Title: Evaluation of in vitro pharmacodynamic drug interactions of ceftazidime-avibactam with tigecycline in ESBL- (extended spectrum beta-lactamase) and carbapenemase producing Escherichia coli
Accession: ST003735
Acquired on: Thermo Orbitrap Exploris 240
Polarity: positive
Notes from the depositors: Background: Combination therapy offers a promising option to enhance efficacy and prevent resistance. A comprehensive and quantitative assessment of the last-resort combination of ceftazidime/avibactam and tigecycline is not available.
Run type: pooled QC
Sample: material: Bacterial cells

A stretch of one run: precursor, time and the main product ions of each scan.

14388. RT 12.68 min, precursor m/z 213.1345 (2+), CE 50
mz|Int.
60.056|7
69.070|4
70.065|19
83.060|19
86.096|24
93.045|11
110.071|100
116.071|7
158.092|3
175.119|20
288.203|14

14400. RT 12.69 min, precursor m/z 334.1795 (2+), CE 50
mz|Int.
71.068|24
84.081|27
86.060|39
92.132|13
127.087|100
129.103|32
143.082|14
155.082|22
171.076|22
175.119|17
228.400|37
228.432|41
494.545|13
513.278|45

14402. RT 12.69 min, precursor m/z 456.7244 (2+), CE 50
mz|Int.
115.088|6
116.166|6
127.087|6
129.102|15
155.081|7
187.108|16
211.052|7
217.583|6
228.396|30
228.428|100
246.082|6
768.798|7

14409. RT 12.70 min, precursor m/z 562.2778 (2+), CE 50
mz|Int.
127.087|80
228.404|100
228.433|82
394.145|43
526.954|49
576.487|39
701.545|43

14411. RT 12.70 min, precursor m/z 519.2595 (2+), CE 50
mz|Int.
110.725|10
112.088|11
120.133|11
143.642|10
155.083|12
185.448|10
187.108|24
228.399|58
228.432|100
461.752|14
497.270|21
620.337|15
790.409|12
817.839|11

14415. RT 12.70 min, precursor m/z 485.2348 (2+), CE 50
mz|Int.
129.103|24
141.102|18
165.545|16
228.405|100
228.436|39
419.077|16
726.348|17

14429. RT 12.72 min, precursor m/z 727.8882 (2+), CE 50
mz|Int.
171.076|24
174.246|15
228.404|38
265.400|14
267.247|15
359.189|18
417.824|16
513.399|16
727.886|100
909.442|19
1035.457|17

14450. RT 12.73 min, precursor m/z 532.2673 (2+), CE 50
mz|Int.
120.890|34
127.086|56
143.082|51
155.082|50
169.097|41
228.408|94
228.434|41
361.699|40
369.642|32
485.133|32
554.306|100
557.687|34
625.344|64
722.391|45

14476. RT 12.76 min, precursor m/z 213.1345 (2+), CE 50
mz|Int.
60.056|8
69.070|5
70.065|19
83.060|19
86.096|27
93.045|14
110.071|100
116.070|5
156.113|4
158.092|5
175.119|20
213.136|3
228.410|4
288.203|14

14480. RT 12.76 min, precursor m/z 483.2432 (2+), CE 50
mz|Int.
127.086|21
183.497|16
228.427|100
458.777|18
653.334|45
724.379|48

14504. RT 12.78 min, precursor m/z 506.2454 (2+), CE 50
mz|Int.
127.087|30
134.071|42
136.745|34
146.149|35
183.748|38
219.920|28
222.841|33
228.427|100
244.165|44
982.292|33

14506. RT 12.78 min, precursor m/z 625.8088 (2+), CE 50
mz|Int.
195.986|15
228.418|100
299.262|13
856.253|17

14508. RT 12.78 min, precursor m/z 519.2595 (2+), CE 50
mz|Int.
128.878|19
213.658|23
228.426|100
371.157|18
945.649|25
1021.204|19
1028.248|21

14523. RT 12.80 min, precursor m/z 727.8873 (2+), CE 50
mz|Int.
169.109|10
171.076|11
199.673|8
228.417|100
443.064|9
599.449|8
727.893|46
1307.432|13

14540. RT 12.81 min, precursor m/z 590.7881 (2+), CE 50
mz|Int.
127.087|30
139.913|16
228.363|13
228.428|100
368.698|14
416.740|13
443.581|17
868.410|26

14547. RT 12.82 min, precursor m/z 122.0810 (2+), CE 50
mz|Int.
56.049|84
57.033|47
69.033|5
70.065|12
74.060|6
84.081|8
87.044|4
104.071|92
122.081|100
228.401|9
228.433|8

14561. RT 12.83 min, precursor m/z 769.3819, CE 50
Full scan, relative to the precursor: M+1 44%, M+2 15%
mz|Int.
84.081|50
127.087|100
129.102|49
155.082|36
178.037|29
199.072|34
232.066|30
301.187|59
343.861|27
597.338|69
769.388|86

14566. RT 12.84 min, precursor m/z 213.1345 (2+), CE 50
mz|Int.
58.065|4
60.056|6
69.070|5
70.065|20
72.081|3
83.060|20
86.096|29
93.045|13
110.071|100
116.071|8
158.093|6
175.119|18
228.417|23
288.203|14

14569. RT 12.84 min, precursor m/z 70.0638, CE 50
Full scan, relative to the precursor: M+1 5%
mz|Int.
43.054|1
68.049|1
70.065|100

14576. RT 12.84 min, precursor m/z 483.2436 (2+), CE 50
mz|Int.
127.087|14
143.903|8
194.579|8
202.674|6
228.417|100
229.556|7
556.287|8
653.339|11
724.377|15
936.189|7

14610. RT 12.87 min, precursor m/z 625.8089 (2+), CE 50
mz|Int.
155.082|8
163.831|5
191.513|5
228.418|100
351.446|6
806.073|6
858.609|6

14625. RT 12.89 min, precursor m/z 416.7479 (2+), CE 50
mz|Int.
94.429|19
119.745|18
122.357|22
128.107|25
129.102|25
173.128|96
228.404|100
228.435|37
241.129|33
347.364|20
486.267|21
525.699|21
621.774|20
632.379|28

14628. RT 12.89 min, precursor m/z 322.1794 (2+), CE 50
mz|Int.
70.065|75
82.065|37
86.097|32
120.080|35
128.071|56
157.553|25
228.415|100
247.369|25
453.259|28

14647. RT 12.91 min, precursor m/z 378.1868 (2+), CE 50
mz|Int.
84.081|14
127.448|12
207.015|12
217.118|92
228.406|100
228.438|31
261.324|12
356.293|14
380.564|12
712.749|13

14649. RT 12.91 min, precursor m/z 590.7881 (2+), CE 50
mz|Int.
127.086|49
129.103|32
194.907|28
228.419|100
318.602|27

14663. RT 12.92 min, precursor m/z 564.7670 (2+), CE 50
mz|Int.
168.898|9
228.417|100
269.917|7
345.049|8
750.553|9
909.960|10

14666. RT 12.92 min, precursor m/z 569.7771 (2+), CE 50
mz|Int.
127.087|28
140.736|11
143.082|11
155.081|11
228.408|100
228.439|22
243.873|10
277.798|10
364.016|10
394.009|11
439.833|11
599.997|11
897.293|11

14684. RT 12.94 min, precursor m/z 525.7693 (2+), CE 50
mz|Int.
181.436|23
182.670|19
228.362|24
228.420|100

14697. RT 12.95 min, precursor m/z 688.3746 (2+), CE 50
mz|Int.
143.082|9
169.741|7
171.077|10
228.418|100
382.389|8
496.998|8
603.328|9
603.822|10
688.373|11
856.803|8
1025.371|9
1076.660|8

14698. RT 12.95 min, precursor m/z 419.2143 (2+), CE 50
mz|Int.
99.696|23
113.035|23
127.087|46
129.772|23
144.458|25
166.015|23
228.399|51
228.430|100
384.370|25
463.897|23
682.949|25

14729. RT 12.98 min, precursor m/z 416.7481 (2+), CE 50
mz|Int.
122.284|23
173.130|22
228.426|100
466.898|23
718.312|26

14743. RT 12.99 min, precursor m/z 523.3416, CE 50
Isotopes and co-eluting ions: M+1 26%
mz|Int.
60.056|13
70.065|38
116.070|19
175.119|100

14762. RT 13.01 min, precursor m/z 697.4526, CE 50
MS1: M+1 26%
mz|Int.
90.189|8
116.071|15
175.119|100
228.417|15
413.390|7

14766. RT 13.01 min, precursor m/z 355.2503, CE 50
mz|Int.
56.436|31
70.065|48
106.707|28
175.117|33
202.711|28
228.418|100

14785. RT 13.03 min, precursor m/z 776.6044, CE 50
mz|Int.
103.140|84
110.013|85
221.883|74
330.748|100

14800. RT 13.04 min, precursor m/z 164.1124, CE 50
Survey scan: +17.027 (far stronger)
mz|Int.
45.033|21
74.078|100
117.103|52
164.113|71

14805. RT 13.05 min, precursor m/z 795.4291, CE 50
mz|Int.
175.120|100
176.012|50
288.136|49
705.219|58

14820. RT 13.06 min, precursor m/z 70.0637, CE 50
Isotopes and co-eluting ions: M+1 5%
mz|Int.
43.054|1
68.049|1
70.065|100

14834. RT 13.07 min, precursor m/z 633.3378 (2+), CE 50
mz|Int.
143.118|12
175.120|22
228.418|100
485.788|14
597.695|13
621.138|13
633.333|23
808.131|13
981.998|12
1250.781|14

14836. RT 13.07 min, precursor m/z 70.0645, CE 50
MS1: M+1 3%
mz|Int.
41.038|1
43.054|1
68.049|1
70.065|100

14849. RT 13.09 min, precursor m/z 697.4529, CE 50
mz|Int.
86.060|53
98.103|42
127.087|56
134.106|43
175.119|100
241.769|45
311.747|50
437.513|49
622.162|44

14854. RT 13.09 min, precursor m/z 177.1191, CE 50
mz|Int.
60.055|39
61.053|6
61.059|5
70.065|100
71.064|5
71.068|30
72.072|15
72.080|4
112.087|4
117.074|5
118.076|16
132.102|5
160.098|6
177.123|16

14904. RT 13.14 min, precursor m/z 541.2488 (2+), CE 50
mz|Int.
158.297|10
187.106|14
228.400|71
228.432|100
398.940|9
439.197|11
1050.504|11

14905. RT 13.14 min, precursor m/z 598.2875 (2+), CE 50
mz|Int.
218.764|19
228.417|100
244.064|15
257.347|17
307.195|18
365.351|22
376.074|20
887.322|22

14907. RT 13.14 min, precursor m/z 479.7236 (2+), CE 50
mz|Int.
106.050|18
143.538|16
182.288|15
228.356|18
228.414|100
228.468|18
274.650|30

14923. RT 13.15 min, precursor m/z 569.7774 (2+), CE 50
mz|Int.
129.103|13
143.082|20
155.083|17
171.077|25
228.406|100
228.438|40
372.220|16
539.823|14
628.267|16
782.668|12

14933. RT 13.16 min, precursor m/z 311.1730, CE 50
mz|Int.
56.049|4
84.081|100
85.084|46
129.102|5
130.106|3
294.154|3

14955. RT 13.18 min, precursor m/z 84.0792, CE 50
mz|Int.
42.034|3
56.049|25
69.096|2
84.081|100

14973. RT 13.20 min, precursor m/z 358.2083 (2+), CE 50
mz|Int.
84.081|73
127.086|22
129.102|34
130.086|14
147.113|25
226.156|16
228.395|19
228.426|100
244.167|54
301.187|18
358.209|46
652.828|13

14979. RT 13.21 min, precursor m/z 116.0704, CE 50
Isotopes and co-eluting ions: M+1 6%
mz|Int.
70.065|100
116.070|21

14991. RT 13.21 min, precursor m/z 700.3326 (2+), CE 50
mz|Int.
154.952|36
155.216|35
228.416|100
275.686|34
308.436|37
360.523|38
600.297|37

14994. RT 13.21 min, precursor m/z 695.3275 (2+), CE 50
mz|Int.
221.912|14
228.372|23
228.421|100
484.495|16
662.723|16
695.328|50
828.087|18
986.282|14
1340.082|15

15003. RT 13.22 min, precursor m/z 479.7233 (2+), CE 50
mz|Int.
117.453|22
228.401|86
228.433|100

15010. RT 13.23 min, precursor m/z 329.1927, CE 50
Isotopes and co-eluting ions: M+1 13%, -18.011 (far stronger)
mz|Int.
70.065|41
91.808|4
132.775|4
196.704|4
228.417|100
242.272|5

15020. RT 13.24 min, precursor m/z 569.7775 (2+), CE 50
mz|Int.
127.087|24
130.087|28
136.909|26
143.082|40
144.087|24
191.962|24
228.420|100
242.113|28
248.846|27
372.224|35
913.428|42

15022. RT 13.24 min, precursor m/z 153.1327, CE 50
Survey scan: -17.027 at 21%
mz|Int.
89.097|100
136.106|13

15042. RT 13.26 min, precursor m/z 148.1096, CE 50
mz|Int.
84.081|30
85.084|100
131.090|21

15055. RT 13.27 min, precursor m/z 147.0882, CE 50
mz|Int.
84.081|100
130.086|18

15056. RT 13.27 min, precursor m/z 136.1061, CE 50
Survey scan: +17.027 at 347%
mz|Int.
89.097|100
136.106|23

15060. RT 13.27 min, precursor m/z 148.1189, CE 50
mz|Int.
84.081|32
85.084|100
131.090|20

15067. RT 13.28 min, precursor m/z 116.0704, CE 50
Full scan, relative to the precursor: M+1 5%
mz|Int.
70.065|100
116.071|21

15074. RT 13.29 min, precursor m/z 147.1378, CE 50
mz|Int.
84.081|100
130.086|18

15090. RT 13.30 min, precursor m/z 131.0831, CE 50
mz|Int.
84.081|24
85.084|100

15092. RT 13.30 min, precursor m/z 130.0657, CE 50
mz|Int.
84.081|100

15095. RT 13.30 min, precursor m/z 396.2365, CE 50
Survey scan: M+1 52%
mz|Int.
61.000|11
70.065|69
75.969|14
84.081|100

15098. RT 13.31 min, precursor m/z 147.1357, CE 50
mz|Int.
84.081|100
130.086|19

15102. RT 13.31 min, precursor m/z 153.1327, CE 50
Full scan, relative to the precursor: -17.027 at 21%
mz|Int.
89.097|100
136.106|16

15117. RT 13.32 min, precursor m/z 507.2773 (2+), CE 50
mz|Int.
112.087|14
132.319|13
143.118|42
228.418|100
413.712|14
422.229|15
507.283|17
826.417|22

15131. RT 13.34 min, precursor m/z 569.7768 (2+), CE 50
mz|Int.
145.164|14
228.397|26
228.428|100
384.854|14

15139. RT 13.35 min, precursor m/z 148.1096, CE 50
mz|Int.
84.081|31
85.084|100
131.090|21

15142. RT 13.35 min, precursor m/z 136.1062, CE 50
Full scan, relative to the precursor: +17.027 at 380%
mz|Int.
59.059|4
89.097|100
136.106|24

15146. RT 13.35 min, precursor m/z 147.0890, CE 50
mz|Int.
84.081|100
130.086|19

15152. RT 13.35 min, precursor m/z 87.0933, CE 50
mz|Int.
41.038|12
42.042|21
70.073|100

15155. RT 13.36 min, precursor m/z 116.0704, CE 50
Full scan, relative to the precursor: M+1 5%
mz|Int.
70.065|100
116.070|21

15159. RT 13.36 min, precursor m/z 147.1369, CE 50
mz|Int.
84.081|100
130.086|17

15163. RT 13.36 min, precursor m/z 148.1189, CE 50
mz|Int.
84.081|31
85.084|100
131.090|22

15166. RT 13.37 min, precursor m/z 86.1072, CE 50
mz|Int.
41.038|26
69.070|100

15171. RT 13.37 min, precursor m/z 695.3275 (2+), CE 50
mz|Int.
171.077|14
176.059|12
228.318|14
228.364|15
228.414|100
228.461|25
228.511|11
244.009|12
582.296|22
695.326|62
950.458|20

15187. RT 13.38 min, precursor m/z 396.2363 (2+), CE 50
mz|Int.
84.080|66
89.521|8
101.727|9
110.071|100
125.011|7
125.317|7
129.102|25
156.077|48
169.023|8
187.114|7
211.395|9
228.418|94
302.898|8

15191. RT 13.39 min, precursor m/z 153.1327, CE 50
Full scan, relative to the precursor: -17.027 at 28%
mz|Int.
89.097|100
136.106|19

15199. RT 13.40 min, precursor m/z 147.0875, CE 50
mz|Int.
84.081|100
130.086|21

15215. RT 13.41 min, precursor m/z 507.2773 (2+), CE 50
mz|Int.
106.873|10
112.087|30
115.087|27
143.081|23
143.118|86
171.077|21
197.104|12
228.415|29
413.712|42
422.225|25
478.764|11
507.278|100
713.370|17
826.420|52

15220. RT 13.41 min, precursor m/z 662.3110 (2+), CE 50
mz|Int.
143.081|11
171.076|11
187.108|11
193.597|10
228.418|100
505.256|14

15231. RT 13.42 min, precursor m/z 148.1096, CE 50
mz|Int.
84.081|30
85.084|100
131.090|21

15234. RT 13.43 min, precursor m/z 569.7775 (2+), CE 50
mz|Int.
143.082|33
145.390|35
228.409|100
372.226|39
389.098|36
634.918|32

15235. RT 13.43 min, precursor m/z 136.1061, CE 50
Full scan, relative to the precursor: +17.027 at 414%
mz|Int.
89.097|100
91.054|6
136.106|28

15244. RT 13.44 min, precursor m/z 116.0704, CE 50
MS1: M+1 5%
mz|Int.
70.065|100
116.070|19

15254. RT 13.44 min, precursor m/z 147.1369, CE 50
mz|Int.
84.081|100
130.086|18

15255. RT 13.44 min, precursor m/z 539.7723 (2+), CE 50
mz|Int.
137.629|14
141.143|15
189.349|15
228.406|100
228.437|34
271.169|16
283.676|16
539.775|35
586.038|16
677.355|21
705.337|16

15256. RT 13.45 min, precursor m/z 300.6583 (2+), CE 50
mz|Int.
70.065|52
84.044|100
84.081|77
129.102|56
175.119|29
228.409|70
354.678|22
547.568|23

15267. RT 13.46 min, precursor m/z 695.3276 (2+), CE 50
mz|Int.
159.584|10
171.077|26
173.378|11
175.120|13
228.426|53
323.935|11
582.296|37
582.797|13
695.331|100
1300.371|13
